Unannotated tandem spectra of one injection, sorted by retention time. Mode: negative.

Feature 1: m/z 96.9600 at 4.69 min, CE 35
55.0762 | 1; 67.8928 | 1; 69.9486 | 1; 78.9585 | 42; 79.9568 | 35; 81.0548 | 1; 90.8997 | 1; 96.9595 | 100

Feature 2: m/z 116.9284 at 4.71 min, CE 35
73.0288 | 3; 99.0079 | 1; 99.9252 | 100; 100.9250 | 1; 116.9278 | 93

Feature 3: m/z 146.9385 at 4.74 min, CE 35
61.9878 | 100; 81.3679 | 14; 85.6407 | 13; 102.9311 | 23; 102.9478 | 15

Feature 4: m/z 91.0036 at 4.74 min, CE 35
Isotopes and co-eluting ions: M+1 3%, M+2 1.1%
50.5614 | 96; 55.4173 | 100; 64.3864 | 88; 66.2580 | 80; 71.3265 | 99

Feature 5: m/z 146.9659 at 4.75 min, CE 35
61.9878 | 100; 62.0268 | 12; 99.1280 | 11; 102.9312 | 23

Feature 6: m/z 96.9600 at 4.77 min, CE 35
78.9585 | 39; 79.9568 | 38; 96.9595 | 100

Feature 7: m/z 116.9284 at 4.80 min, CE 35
73.0289 | 4; 99.9251 | 100; 100.9251 | 2; 116.9278 | 87

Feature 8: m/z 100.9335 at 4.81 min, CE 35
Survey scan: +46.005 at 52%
55.0702 | 86; 56.9060 | 74; 66.1138 | 80; 69.6939 | 88; 71.3660 | 75; 86.5533 | 73; 93.7614 | 73; 94.6734 | 75; 97.8808 | 100

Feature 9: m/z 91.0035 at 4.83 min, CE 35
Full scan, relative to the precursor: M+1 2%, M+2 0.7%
50.4278 | 98; 51.3011 | 97; 54.3126 | 81; 55.2388 | 95; 65.1893 | 100; 72.3750 | 96; 74.1505 | 97

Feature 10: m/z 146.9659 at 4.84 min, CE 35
53.0801 | 10; 61.9878 | 100; 82.0377 | 9; 89.0240 | 9; 91.1150 | 11; 102.9312 | 27; 129.9165 | 9; 145.1069 | 9

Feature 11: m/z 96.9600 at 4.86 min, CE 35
77.9125 | 1; 78.9585 | 38; 79.9568 | 35; 96.9594 | 100

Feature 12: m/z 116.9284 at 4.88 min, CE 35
73.0289 | 3; 99.9252 | 100; 100.9252 | 2; 116.9278 | 87

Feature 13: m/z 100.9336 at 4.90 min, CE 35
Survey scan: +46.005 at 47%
62.0676 | 100; 63.7188 | 85; 68.6309 | 82; 81.3613 | 82; 83.1731 | 89; 87.8427 | 76; 95.9976 | 84

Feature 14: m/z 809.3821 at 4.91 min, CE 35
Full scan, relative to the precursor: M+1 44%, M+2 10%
130.0613 | 17; 145.0973 | 16; 183.0881 | 14; 187.0822 | 15; 240.1083 | 13; 246.0340 | 13; 258.1193 | 22; 372.1614 | 19; 391.2094 | 12; 395.0465 | 12; 560.9732 | 12; 639.5793 | 12; 705.3301 | 23; 809.3754 | 100

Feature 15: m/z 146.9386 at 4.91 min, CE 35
61.9879 | 100; 86.9341 | 13; 100.9253 | 14; 102.9312 | 46; 102.9478 | 16; 127.0115 | 12

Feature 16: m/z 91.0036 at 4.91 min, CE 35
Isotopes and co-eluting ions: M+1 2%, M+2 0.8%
57.5263 | 100; 59.4796 | 100

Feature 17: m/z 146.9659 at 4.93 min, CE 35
61.9879 | 100; 88.0388 | 9; 100.9252 | 19; 102.9312 | 25; 102.9480 | 11; 110.0474 | 11

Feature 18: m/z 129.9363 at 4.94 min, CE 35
53.6766 | 14; 61.9878 | 100; 73.6416 | 16; 88.0398 | 30

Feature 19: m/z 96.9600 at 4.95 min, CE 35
53.0843 | 1; 78.9585 | 37; 79.9568 | 35; 96.9595 | 100

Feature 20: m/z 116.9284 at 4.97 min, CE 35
73.0288 | 3; 99.9252 | 100; 100.9252 | 2; 116.9278 | 94

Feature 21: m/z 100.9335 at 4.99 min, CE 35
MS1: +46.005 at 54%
60.8159 | 86; 63.2804 | 85; 68.2873 | 92; 79.3941 | 99; 80.3357 | 100; 81.6283 | 98; 85.7653 | 100

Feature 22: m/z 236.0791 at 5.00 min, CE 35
87.9246 | 4; 88.9324 | 4; 100.9324 | 2; 101.9403 | 100; 102.9482 | 26; 106.9430 | 2; 145.9299 | 57; 146.9378 | 13; 148.8094 | 2; 148.8183 | 2; 148.8396 | 1; 190.9277 | 2; 206.0672 | 8; 236.0777 | 4

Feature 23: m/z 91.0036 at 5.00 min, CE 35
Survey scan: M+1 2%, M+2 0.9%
52.5284 | 93; 55.5195 | 94; 58.2159 | 79; 59.6180 | 97; 60.0326 | 86; 62.8155 | 96; 74.6092 | 83; 74.7102 | 100; 74.7368 | 74

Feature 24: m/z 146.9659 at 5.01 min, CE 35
61.9878 | 100; 64.0766 | 9; 85.0578 | 9; 102.9312 | 31; 135.0327 | 10

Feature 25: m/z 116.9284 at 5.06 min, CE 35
73.0288 | 3; 99.9252 | 100; 100.9251 | 2; 116.9278 | 94

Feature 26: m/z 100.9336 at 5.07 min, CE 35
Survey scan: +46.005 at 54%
50.8182 | 81; 61.6241 | 94; 66.4787 | 90; 68.4807 | 86; 69.4506 | 93; 78.0995 | 95; 78.3342 | 97; 79.4350 | 95; 95.6668 | 100; 96.3796 | 89

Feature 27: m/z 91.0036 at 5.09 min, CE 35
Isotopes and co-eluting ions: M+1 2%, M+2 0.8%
50.1315 | 90; 54.4773 | 82; 55.4061 | 89; 56.6564 | 92; 62.1039 | 100; 65.2899 | 80; 66.1987 | 94; 86.8016 | 99

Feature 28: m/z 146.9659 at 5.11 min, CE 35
52.3992 | 8; 52.4502 | 9; 61.6039 | 8; 61.9878 | 100; 66.3461 | 9; 66.8200 | 10; 76.1372 | 8; 76.1397 | 10; 79.2282 | 8; 91.7904 | 8; 94.0243 | 8; 96.4813 | 8; 102.9313 | 42; 119.2663 | 11

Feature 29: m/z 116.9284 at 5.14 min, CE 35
73.0288 | 2; 99.9251 | 100; 100.9254 | 2; 116.9278 | 97

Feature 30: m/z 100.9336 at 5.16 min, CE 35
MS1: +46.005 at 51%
51.0655 | 100; 65.1443 | 81; 72.1715 | 88; 72.7706 | 79

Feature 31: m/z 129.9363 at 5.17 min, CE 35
61.9879 | 100; 74.9722 | 14; 76.9131 | 15; 88.0396 | 43; 119.9020 | 15; 120.0949 | 15

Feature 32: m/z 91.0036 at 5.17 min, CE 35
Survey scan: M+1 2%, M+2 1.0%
54.6648 | 81; 58.1719 | 91; 59.9453 | 89; 61.2577 | 100; 72.7737 | 86

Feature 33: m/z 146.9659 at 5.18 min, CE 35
56.9016 | 8; 61.9878 | 100; 64.0834 | 9; 102.9313 | 27; 129.1132 | 9

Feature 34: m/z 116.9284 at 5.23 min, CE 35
73.0288 | 2; 99.9251 | 100; 100.9253 | 3; 116.9278 | 96

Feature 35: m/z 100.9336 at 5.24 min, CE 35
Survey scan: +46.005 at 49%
55.7854 | 100; 56.0223 | 98; 78.0581 | 91; 99.1329 | 99

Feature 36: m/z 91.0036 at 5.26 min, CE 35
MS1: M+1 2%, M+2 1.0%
54.5065 | 85; 58.8440 | 84; 61.8820 | 81; 63.8344 | 84; 65.2017 | 85; 68.2909 | 93; 83.1486 | 100; 86.8853 | 80

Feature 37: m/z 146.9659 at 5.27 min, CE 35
51.2039 | 6; 52.4966 | 7; 52.7628 | 7; 52.8251 | 7; 53.5940 | 7; 61.9878 | 100; 70.6400 | 9; 100.9251 | 14; 102.9312 | 23; 112.4429 | 8

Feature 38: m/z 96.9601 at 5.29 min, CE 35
78.9585 | 35; 79.9568 | 36; 95.0777 | 1; 96.9595 | 100

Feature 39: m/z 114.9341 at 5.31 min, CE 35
59.1529 | 8; 64.1813 | 8; 66.3383 | 8; 79.3450 | 10; 83.2469 | 9; 97.9307 | 97; 114.9334 | 100

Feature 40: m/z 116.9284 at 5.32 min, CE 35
73.0288 | 1; 99.9251 | 100; 100.9253 | 3; 116.9278 | 97

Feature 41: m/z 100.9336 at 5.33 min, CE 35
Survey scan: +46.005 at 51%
55.5586 | 74; 58.5694 | 80; 60.7762 | 80; 75.8865 | 73; 81.3738 | 100

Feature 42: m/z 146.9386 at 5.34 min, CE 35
61.9879 | 100; 100.9249 | 7; 102.9312 | 23; 102.9370 | 8; 136.8481 | 7

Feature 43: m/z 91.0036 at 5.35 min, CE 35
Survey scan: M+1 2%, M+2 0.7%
59.9650 | 73; 69.3194 | 76; 79.7613 | 100; 82.1964 | 80; 88.7714 | 86

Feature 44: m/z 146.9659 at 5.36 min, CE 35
61.9878 | 100; 86.9746 | 6; 100.9326 | 8; 102.9311 | 27; 126.1678 | 7

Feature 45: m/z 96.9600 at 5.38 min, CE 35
78.9585 | 36; 78.9952 | 1; 79.9568 | 38; 94.9050 | 1; 96.9595 | 100

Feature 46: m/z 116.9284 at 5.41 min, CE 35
71.0496 | 1; 73.0287 | 2; 99.9251 | 100; 100.9253 | 3; 116.9278 | 89

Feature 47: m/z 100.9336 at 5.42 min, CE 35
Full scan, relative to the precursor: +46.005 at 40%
57.6824 | 88; 63.4468 | 98; 65.4210 | 94; 66.7542 | 78; 71.1693 | 100; 78.1037 | 91

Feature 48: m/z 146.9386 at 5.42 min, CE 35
61.9879 | 100; 63.8941 | 10; 102.9312 | 41; 102.9482 | 13; 117.9186 | 10

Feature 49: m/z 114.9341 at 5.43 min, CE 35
75.0866 | 8; 91.1042 | 8; 97.9307 | 100; 101.0556 | 8; 108.0715 | 8; 114.9333 | 73

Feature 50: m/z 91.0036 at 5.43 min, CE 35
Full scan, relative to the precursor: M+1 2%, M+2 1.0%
54.1206 | 89; 54.4941 | 89; 54.4977 | 94; 55.7185 | 84; 56.5930 | 81; 60.1374 | 98; 79.3428 | 89; 80.4558 | 100

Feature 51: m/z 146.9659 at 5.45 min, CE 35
61.9615 | 7; 61.9878 | 100; 71.8785 | 9; 93.9971 | 10; 100.9327 | 11; 102.9312 | 35; 102.9372 | 8; 102.9480 | 10; 104.9808 | 8

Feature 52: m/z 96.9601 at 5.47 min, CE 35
75.0038 | 1; 78.9584 | 35; 79.9567 | 36; 96.9594 | 100

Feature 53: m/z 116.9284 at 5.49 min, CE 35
73.0288 | 2; 99.9251 | 100; 100.9253 | 3; 116.9277 | 97

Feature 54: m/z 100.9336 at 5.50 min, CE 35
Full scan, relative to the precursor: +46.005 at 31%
53.9625 | 78; 54.7283 | 82; 58.8787 | 77; 71.5883 | 75; 72.7080 | 77; 73.3890 | 92; 80.1797 | 74; 86.5844 | 64; 100.9330 | 100

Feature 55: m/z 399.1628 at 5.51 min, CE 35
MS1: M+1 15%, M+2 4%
51.0446 | 11; 61.9878 | 100; 62.9032 | 9; 96.9690 | 12; 120.1030 | 10; 133.0061 | 11; 279.2566 | 10

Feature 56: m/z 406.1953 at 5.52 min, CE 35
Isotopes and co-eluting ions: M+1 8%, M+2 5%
61.9878 | 100; 63.9353 | 15; 79.0138 | 18; 96.9688 | 60; 123.1245 | 19; 136.9899 | 16; 148.8062 | 36; 148.8157 | 22; 160.8094 | 15; 179.1954 | 17; 186.7986 | 16; 214.9420 | 16; 343.1957 | 26; 386.7061 | 19

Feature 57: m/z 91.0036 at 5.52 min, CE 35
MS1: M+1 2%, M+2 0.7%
51.2547 | 87; 55.8614 | 88; 56.6236 | 76; 58.8803 | 100; 64.6982 | 93; 66.4556 | 75; 74.2443 | 82; 79.9235 | 92; 85.0490 | 75

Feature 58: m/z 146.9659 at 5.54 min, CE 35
61.9878 | 100; 88.1004 | 8; 100.9253 | 8; 102.9313 | 37; 102.9370 | 12; 118.9538 | 8

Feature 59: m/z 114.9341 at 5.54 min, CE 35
55.0260 | 8; 77.0073 | 8; 80.0944 | 9; 97.9307 | 100; 114.9333 | 84

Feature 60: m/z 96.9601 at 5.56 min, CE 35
78.9585 | 41; 79.9568 | 38; 96.9595 | 100

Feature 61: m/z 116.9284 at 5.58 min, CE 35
73.0288 | 2; 99.9251 | 100; 100.9253 | 3; 116.9278 | 92

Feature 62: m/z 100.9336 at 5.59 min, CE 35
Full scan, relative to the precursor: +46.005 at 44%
50.3012 | 90; 64.2479 | 84; 78.7252 | 85; 84.0451 | 100; 95.3966 | 87

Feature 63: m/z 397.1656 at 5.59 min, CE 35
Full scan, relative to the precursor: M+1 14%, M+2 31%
61.9878 | 100; 78.9583 | 16; 102.9329 | 33; 309.0503 | 17; 359.3556 | 20

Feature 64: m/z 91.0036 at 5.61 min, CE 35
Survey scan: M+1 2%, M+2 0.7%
73.9304 | 95; 74.1067 | 84; 75.9572 | 81; 76.8997 | 86; 77.0291 | 100

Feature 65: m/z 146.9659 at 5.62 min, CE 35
52.5825 | 6; 52.7922 | 6; 54.6527 | 7; 61.9878 | 100; 69.6098 | 7; 100.9253 | 10; 102.9312 | 26; 107.5740 | 7

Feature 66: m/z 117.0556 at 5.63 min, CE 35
73.0290 | 3; 99.9251 | 100; 100.9253 | 3; 117.0547 | 2

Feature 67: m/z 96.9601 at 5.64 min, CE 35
72.8762 | 1; 78.9585 | 37; 79.9567 | 40; 96.9594 | 100

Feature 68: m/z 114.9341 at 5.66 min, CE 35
57.4749 | 11; 69.3640 | 9; 73.0172 | 9; 73.5706 | 8; 97.9308 | 91; 114.9333 | 100

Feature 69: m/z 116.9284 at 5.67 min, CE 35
73.0288 | 1; 99.9251 | 100; 100.9252 | 3; 116.9278 | 97

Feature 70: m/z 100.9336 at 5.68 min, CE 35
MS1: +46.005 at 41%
71.4292 | 84; 75.1595 | 100; 88.0682 | 100; 92.2097 | 95

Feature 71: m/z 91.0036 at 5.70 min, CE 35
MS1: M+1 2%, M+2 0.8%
52.5124 | 89; 56.6186 | 82; 65.2628 | 78; 68.3384 | 92; 72.8791 | 71; 79.8521 | 100; 87.1263 | 81

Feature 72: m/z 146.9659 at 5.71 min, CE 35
55.0497 | 7; 56.9394 | 7; 61.9878 | 100; 77.0874 | 8; 102.9315 | 37; 107.1268 | 7

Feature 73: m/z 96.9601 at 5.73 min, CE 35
55.8921 | 1; 56.9958 | 1; 65.0601 | 1; 78.9585 | 38; 79.9568 | 38; 96.9595 | 100

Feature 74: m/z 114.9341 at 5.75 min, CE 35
62.9466 | 10; 70.0545 | 10; 97.9307 | 100; 114.9332 | 98

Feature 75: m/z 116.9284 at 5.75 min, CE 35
73.0288 | 2; 99.9251 | 97; 100.9253 | 4; 116.9278 | 100

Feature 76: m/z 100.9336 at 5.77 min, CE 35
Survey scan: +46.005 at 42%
70.1300 | 100; 70.6255 | 91; 72.5273 | 89; 75.3402 | 94; 77.4501 | 92

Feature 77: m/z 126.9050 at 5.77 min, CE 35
57.0202 | 6; 93.1048 | 7; 121.0700 | 8; 126.9043 | 100

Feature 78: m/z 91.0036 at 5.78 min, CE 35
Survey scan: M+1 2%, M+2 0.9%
66.4207 | 100

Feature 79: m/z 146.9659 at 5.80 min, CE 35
61.9878 | 100; 69.9979 | 7; 85.0287 | 10; 91.0818 | 10; 102.9312 | 39; 102.9372 | 9

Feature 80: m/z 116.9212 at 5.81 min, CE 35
73.0289 | 2; 99.9251 | 100; 100.9254 | 3

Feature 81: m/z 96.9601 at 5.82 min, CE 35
73.8902 | 1; 78.9585 | 40; 79.9567 | 36; 96.9595 | 100

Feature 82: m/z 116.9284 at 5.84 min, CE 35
73.0288 | 2; 99.9251 | 95; 100.9252 | 2; 116.9278 | 100

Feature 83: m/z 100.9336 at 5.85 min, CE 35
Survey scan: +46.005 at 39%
54.2323 | 85; 56.9758 | 79; 63.6352 | 89; 69.7747 | 95; 93.2292 | 100

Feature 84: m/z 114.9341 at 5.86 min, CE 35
51.7760 | 8; 76.4452 | 10; 76.8700 | 8; 80.4622 | 8; 96.2229 | 8; 97.9307 | 87; 112.8072 | 8; 114.9334 | 100

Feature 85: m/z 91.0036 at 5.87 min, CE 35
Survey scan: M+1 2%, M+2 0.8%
54.6604 | 87; 57.6719 | 91; 62.9651 | 91; 66.8970 | 87; 68.5058 | 100; 74.3660 | 85; 78.7692 | 85

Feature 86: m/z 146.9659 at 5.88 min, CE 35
56.0779 | 8; 61.9878 | 100; 102.9313 | 37; 102.9371 | 10; 102.9480 | 12; 105.8982 | 7; 118.1337 | 8; 120.0936 | 9

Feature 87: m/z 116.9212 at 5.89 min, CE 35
73.0288 | 2; 99.9251 | 100; 100.9253 | 3

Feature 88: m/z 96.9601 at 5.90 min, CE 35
78.9584 | 36; 79.9568 | 37; 96.9594 | 100

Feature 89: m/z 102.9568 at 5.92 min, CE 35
54.2986 | 83; 59.3135 | 92; 61.4696 | 100

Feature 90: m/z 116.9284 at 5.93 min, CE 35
99.9251 | 100; 100.9253 | 3; 116.9278 | 93

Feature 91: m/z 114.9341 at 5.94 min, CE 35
55.8830 | 9; 67.2248 | 8; 71.7694 | 9; 72.7817 | 8; 73.9402 | 8; 97.9307 | 100; 114.9334 | 86

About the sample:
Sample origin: Homo sapiens
Instrument: Thermo Fusion Tribrid Orbitrap
This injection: clinical group: ulcerative colitis; treatment: before FMT-AID; material: colon biopsy; chromatography: Reversed phase; ACQUITY UPLC CSH C18 (100 x 1 mm, 1.7 um); factor: Pre-FMT; sample source: Biopsy
Study: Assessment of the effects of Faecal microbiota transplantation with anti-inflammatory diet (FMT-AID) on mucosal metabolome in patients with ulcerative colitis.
